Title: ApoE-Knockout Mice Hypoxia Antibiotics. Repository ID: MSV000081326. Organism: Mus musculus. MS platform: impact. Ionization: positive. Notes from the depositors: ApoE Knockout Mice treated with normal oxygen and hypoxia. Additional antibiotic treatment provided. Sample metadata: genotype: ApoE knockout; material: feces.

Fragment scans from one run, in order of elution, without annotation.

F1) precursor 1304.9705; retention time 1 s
mz	Relative
316.8545	4
545.3679	4
576.0481	4
581.9781	4
602.0225	5
637.9709	4
644.0063	3
681.9066	4
681.9588	3
683.5994	3
683.8501	6
683.9547	19
684.8075	5
684.9616	4
685.9514	9
701.9638	100
702.0683	4
702.9695	15
703.9592	32
704.9649	6
705.9434	3
711.9550	21
712.9453	5
712.9999	3
713.8866	3
713.9510	3
727.0085	3
1304.9741	24

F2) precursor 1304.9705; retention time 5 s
mz	Relative
272.9647	4
625.8891	3
641.5342	3
644.0089	3
661.9655	4
665.9478	3
669.0239	4
683.9469	14
684.9446	5
685.9565	13
686.9745	6
701.7637	3
701.8176	2
701.9612	100
702.9612	15
703.9590	52
704.9495	3
711.9516	11
712.9761	5
713.9564	6
714.8785	4
714.9903	4
726.9728	5
745.9916	3
1143.7561	4
1304.9639	18

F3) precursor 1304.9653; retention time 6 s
mz	Relative
146.9750	5
537.9362	5
553.2175	4
644.0023	4
663.9573	3
681.9388	8
683.8807	4
683.9536	11
684.8104	5
684.9577	4
685.9351	11
686.9397	3
701.8506	4
701.9592	100
702.0823	4
702.9583	28
703.8455	5
703.9617	47
704.9675	15
706.9603	4
711.9508	22
712.9545	4
713.9438	3
727.9344	5
898.2357	7
912.1232	6
1021.6416	5
1304.9646	18

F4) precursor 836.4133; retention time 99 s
mz	Relative
86.0941	17
126.0581	16
136.0777	12
138.0566	11
183.1491	14
185.0920	13
202.0813	15
213.0891	24
218.0932	25
219.1357	17
249.1646	12
261.1555	21
298.1793	16
314.1590	11
325.1527	12
326.1693	27
330.1765	13
348.1876	30
349.1922	16
489.2299	17
511.2484	25
512.2637	12
541.1985	11
576.2686	16
721.3937	31
722.3969	17
832.4786	20
836.4125	100

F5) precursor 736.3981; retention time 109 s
mz	Relative
97.0674	10
120.0818	11
129.1000	18
133.0617	10
136.0740	12
166.0824	13
177.0547	16
215.1360	11
216.1384	11
234.1227	30
235.1485	14
245.0979	10
262.1193	36
271.1638	10
279.1056	11
286.1207	11
291.1690	32
329.1844	10
360.2005	11
362.2051	22
375.1986	29
446.2411	10
475.2869	24
476.2830	14
575.2541	12
710.3511	11
734.3198	10
736.3965	100

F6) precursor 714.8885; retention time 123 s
mz	Relative
120.0797	53
129.1029	17
136.0775	12
159.0918	20
186.0850	16
197.1299	19
198.1217	21
215.1392	36
226.1178	25
227.1025	14
233.1639	100
242.1527	13
243.1343	17
244.1331	11
261.1587	54
277.1176	22
326.1708	19
355.1932	24
357.2128	38
358.2126	11
390.2006	48
391.2047	17
456.2442	12
469.2389	18
471.2545	11
570.2871	21
599.3477	11
684.3738	11

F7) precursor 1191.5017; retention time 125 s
mz	Relative
319.2352	3
337.2521	10
338.2540	4
462.2662	100
463.2701	32
464.2664	6
465.2629	3
478.2637	3
480.2768	68
481.2791	18
482.2779	7
498.2879	64
499.2906	17
500.2911	6
514.2938	3
516.2955	13
517.3035	7
995.5630	4
1013.5773	16
1014.5821	7
1015.5851	4
1031.5885	10
1032.5864	7
1033.5865	3
1093.5311	3
1111.5465	7
1112.5477	5
1113.5509	3

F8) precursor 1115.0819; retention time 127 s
mz	Relative
230.0774	56
301.1472	12
313.1468	18
329.1436	100
330.1497	20
424.2089	12
442.2294	45
459.2549	95
460.2529	28
462.2641	41
463.2647	13
480.2734	23
498.2812	12
511.2573	12
526.2303	13
529.2616	27
606.3257	25
639.3082	19
640.2995	17
657.3203	20
658.3248	15
677.3631	12
730.3733	13
742.4123	18
753.3754	17
770.4050	56
771.4108	22
1115.0780	44

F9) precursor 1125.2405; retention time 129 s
mz	Relative
216.1021	24
258.1054	29
258.1434	23
262.1187	33
276.1575	28
295.1408	28
313.1498	42
329.1410	28
376.2075	32
412.2232	28
443.7363	21
540.2750	33
611.3091	23
669.3172	43
853.4428	24
854.4504	22
886.4618	100
887.4614	40
888.4730	25
943.4901	46
943.9797	27
944.9917	23
1001.0294	21
1033.5315	35
1034.5295	28
1046.4919	26
1047.5018	24
1104.5685	26

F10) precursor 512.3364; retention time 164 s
mz	Relative
107.0855	1
137.0428	1
147.1201	1
149.0971	1
163.1135	1
171.1171	1
173.1354	1
184.0713	1
191.1430	1
196.1166	1
381.2421	1
445.2474	1
494.3231	2
495.3262	1
496.3321	1
510.3037	1
510.3705	1
512.3365	100

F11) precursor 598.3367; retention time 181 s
mz	Relative
107.0846	5
117.0466	5
132.0996	4
145.1013	5
146.0614	10
147.1140	6
157.1048	5
159.1142	5
162.0547	93
163.0597	12
173.1302	4
175.1516	5
190.0503	70
191.0522	10
199.1438	6
208.0599	100
209.0624	8
211.1380	5
219.1673	4
235.1657	4
245.1549	11
255.2093	7
328.2268	4
337.2496	8
355.2612	37
356.2691	10
357.2674	6
462.2559	4

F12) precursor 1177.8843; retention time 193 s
mz	Relative
339.2676	4
357.2794	100
358.2819	20
359.2845	2
375.2888	11
376.2917	3
785.5904	7
786.5936	3

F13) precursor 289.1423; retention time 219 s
mz	Relative
79.0134	5
107.0857	4
122.0515	4
123.0810	5
123.1149	4
136.9334	4
137.0080	4
143.1878	4
147.0765	4
156.0906	4
162.9438	4
163.0404	6
174.9019	4
189.0508	4
190.9585	4
191.0710	4
205.0767	5
206.0941	7
214.1172	5
217.0527	5
218.0590	17
219.0464	4
229.1606	6
233.0156	4
233.0800	100
234.0839	17
235.0892	5
289.1429	5

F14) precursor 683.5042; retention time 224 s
mz	Relative
126.0548	5
186.0917	6
197.1053	6
216.1472	5
221.1289	5
235.0981	5
237.1666	5
273.1920	5
279.2271	5
289.1564	7
310.1693	5
313.2773	5
337.2423	6
346.9695	6
348.0906	5
349.0014	5
350.2749	6
408.1845	5
458.7822	5
560.2847	5
575.1641	5
592.3884	6
641.9333	6
648.2910	5
671.3649	5
680.3537	11
681.3903	10
683.5026	100

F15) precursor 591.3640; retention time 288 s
mz	Relative
106.0660	7
107.0796	4
111.0495	5
120.0796	4
121.1030	5
144.0780	4
146.0905	4
149.0179	5
159.1037	8
167.0324	7
168.0055	4
180.0966	4
184.0654	5
204.0848	4
252.1376	4
257.2350	4
264.2576	5
291.1258	4
305.2823	4
323.2205	4
358.2207	4
411.3531	8
438.1995	4
457.3205	5
491.3486	8
492.3499	4
516.5089	5
591.3631	100

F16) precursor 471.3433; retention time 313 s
mz	Relative
109.0940	7
116.9859	7
121.1018	6
152.0825	6
153.0814	7
165.0954	7
174.0656	7
186.1054	7
191.1100	12
233.1360	7
312.9850	7
321.2754	13
322.2812	5
328.2317	4
344.1785	9
457.2951	7
459.9477	7
471.3435	100

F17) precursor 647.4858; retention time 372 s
mz	Relative
155.0253	3
160.1095	4
171.0044	4
172.0132	3
184.0656	4
188.0776	3
213.1145	3
252.2454	4
260.0054	4
264.2700	3
279.2399	3
281.2438	4
297.0887	3
325.1893	3
333.2376	21
334.1852	4
334.2436	7
335.2442	3
337.1304	4
337.2341	100
338.2383	32
339.2386	3
418.2482	3
556.2297	4
615.3585	4
632.4188	3
647.4833	27

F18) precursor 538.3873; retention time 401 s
mz	Relative
105.1065	7
176.1103	5
202.1249	8
217.1476	18
228.1397	13
230.1540	7
231.1600	7
232.1640	5
240.2650	6
242.1530	7
258.1860	27
259.1897	5
270.2788	6
282.2812	10
284.2938	8
300.2899	9
340.2148	6
356.2247	8
368.2171	5
371.2475	14
372.2583	13
382.2714	6
383.2805	7
385.2566	10
400.2853	100
400.4479	5
401.2861	29
402.2928	12

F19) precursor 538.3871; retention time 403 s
mz	Relative
103.0525	5
115.1109	4
154.0865	4
202.1270	5
204.1482	4
214.1273	5
218.8756	4
228.1309	5
229.1418	6
241.1579	5
242.1554	5
243.1599	12
254.2226	4
256.2653	6
258.1840	100
259.1871	19
267.2834	4
271.7622	4
275.1566	7
282.2746	7
283.2792	7
284.2914	10
300.2840	7
301.2907	7
372.2540	20
400.2773	15
523.4200	5
523.5419	8

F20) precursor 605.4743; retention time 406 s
mz	Relative
109.0795	1
119.0841	1
121.1000	1
133.1010	1
147.1129	1
153.8572	1
155.1021	1
187.0793	1
201.0502	1
230.9913	1
264.2659	1
283.2502	1
283.9673	1
307.2246	29
308.1647	2
308.2253	5
321.2386	15
321.2975	1
322.2438	3
322.3299	1
444.3825	1
454.3490	1
505.3687	1
598.1269	1
602.4685	1
603.4462	1
603.5923	1
605.4730	100

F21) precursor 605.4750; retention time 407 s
mz	Relative
59.9883	3
99.0829	2
160.0767	2
180.1876	2
202.1205	1
206.0591	2
236.2478	2
263.1104	2
264.2694	2
271.1685	2
272.2156	2
285.2271	2
307.2247	33
308.2276	9
309.2370	2
310.3103	1
311.2874	1
320.2015	2
321.2398	26
322.2413	3
332.1682	2
376.2161	2
389.2549	2
393.1746	2
596.9896	2
603.4915	2
603.5353	1
605.4729	100

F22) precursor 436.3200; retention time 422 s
mz	Relative
160.0817	8
188.1042	6
202.1233	20
217.1463	21
218.1508	9
234.0046	7
240.1417	6
241.1086	8
280.1309	9
281.1366	7
294.1461	6
308.1670	9
309.1660	9
320.2002	9
324.1959	19
336.1952	30
337.2007	11
338.2112	7
351.2073	9
364.2273	100
365.2311	36
366.2272	8
380.2575	53
381.2581	9
382.2676	7
434.3075	10
434.3855	6
436.3177	18

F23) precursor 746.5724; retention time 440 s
mz	Relative
123.1178	5
145.1174	5
146.9791	7
156.9802	6
184.0729	100
185.0744	10
195.0031	10
265.2577	4
337.2719	5
344.1823	8
503.2803	5
605.5411	12
621.4152	4
678.5997	12
709.3002	6
709.3690	18
710.3856	5
711.3488	6
744.5595	5

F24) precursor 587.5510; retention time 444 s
mz	Relative
111.0455	6
268.2577	5
295.2623	5
300.1551	6
389.2482	4
393.9715	3
494.0073	3
558.0200	3
585.5729	4
587.5471	100

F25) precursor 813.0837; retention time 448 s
mz	Relative
97.0619	8
101.0962	8
115.0741	16
117.0893	17
157.0951	9
157.1242	14
175.1331	38
176.1373	10
184.0738	100
234.1742	9
273.1808	9
313.1973	9
367.2643	13
389.2497	9
423.2644	9
447.2941	31
505.3332	11
562.3616	9
563.3760	19
564.3830	10
605.5535	16
622.4305	13
628.5424	9
679.4561	13
737.5164	12
751.5277	10
795.5317	9
810.5787	12

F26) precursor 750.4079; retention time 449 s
mz	Relative
123.1233	5
133.0848	4
140.1000	4
146.9923	4
149.1197	4
158.1978	4
184.0725	43
185.0770	4
221.1445	4
233.1789	6
247.2482	4
307.2484	4
331.1454	4
417.2553	4
481.3552	3
511.3453	4
562.6065	4
571.4595	3
653.3043	5
695.4525	3
709.2509	4
709.3803	100
710.3839	50
711.3793	53
712.3862	18
713.3889	8
724.9628	4
746.5178	4

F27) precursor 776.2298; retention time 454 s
mz	Relative
101.0612	16
167.0567	21
184.0738	41
185.0754	17
223.0639	36
224.0661	14
225.0452	33
239.0979	12
266.9965	19
285.0048	12
286.0114	19
297.0827	17
299.0626	40
300.0599	21
301.0547	18
341.0197	12
342.0168	12
355.0696	100
356.0688	42
357.0737	15
359.0266	76
361.0312	15
371.0998	40
372.1016	13
373.0869	28
374.0827	16
415.0348	14
429.0887	37

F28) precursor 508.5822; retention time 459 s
mz	Relative
97.1064	9
229.1911	9
254.2742	5
255.2852	8
282.2807	6
282.3154	10
284.3334	6
300.2874	7
374.2874	8
423.2437	8
455.1305	8
462.5312	10
505.3329	5
505.5431	10
506.5520	11
507.0177	8
508.5813	100
